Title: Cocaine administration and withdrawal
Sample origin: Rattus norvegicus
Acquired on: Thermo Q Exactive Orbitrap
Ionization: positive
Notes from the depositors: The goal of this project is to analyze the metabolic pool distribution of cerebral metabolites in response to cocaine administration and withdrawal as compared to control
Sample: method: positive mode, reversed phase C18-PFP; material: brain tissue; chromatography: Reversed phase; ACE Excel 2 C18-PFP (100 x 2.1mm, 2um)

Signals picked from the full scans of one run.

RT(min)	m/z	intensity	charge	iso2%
2.50	658.8	3.5e4	-	-
2.50	457.3	3.0e4	-	-
2.50	813.2	3.0e4	-	-
2.50	761.4	2.9e4	-	-
2.50	656.6	2.5e4	-	-
2.51	366.7	4.9e4	-	-
2.51	795.0	3.2e4	-	-
2.51	534.6	2.6e4	-	-
2.52	488.6	4.5e4	1	-
2.52	636.3	3.3e4	-	-
2.52	525.7	2.7e4	-	-
2.52	870.5	2.6e4	-	-
2.53	438.3	3.2e4	-	-
2.53	401.5	3.0e4	-	-
2.53	535.0	2.9e4	-	-
2.53	721.2	3.4e4	-	-
2.53	720.4	3.4e4	-	-
2.53	796.2	2.9e4	-	-
2.53	456.4	2.7e4	-	-
2.53	983.8	2.6e4	-	-
2.54	348.2	4.8e4	-	-
2.54	983.3	4.2e4	-	-
2.55	736.1	1.1e5	-	-
2.55	179.2	4.9e4	-	-
2.55	295.2	3.8e4	-	-
2.55	143.2	3.3e4	-	-
2.55	565.9	3.2e4	-	-
2.55	324.4	2.8e4	-	-
2.55	330.1	2.5e4	-	-
2.55	414.1	5.1e4	-	-
2.55	322.3	4.7e4	-	-
2.55	305.2	3.7e4	-	-
2.55	284.2	2.8e4	-	-
2.55	754.6	2.7e4	-	-
2.56	594.3	3.5e4	-	-
2.56	458.1	3.1e4	-	-
2.56	230.1	3.0e4	-	-
2.56	803.6	2.7e4	-	-
2.56	435.6	2.5e4	-	-
2.56	361.1	1.0e5	1	-
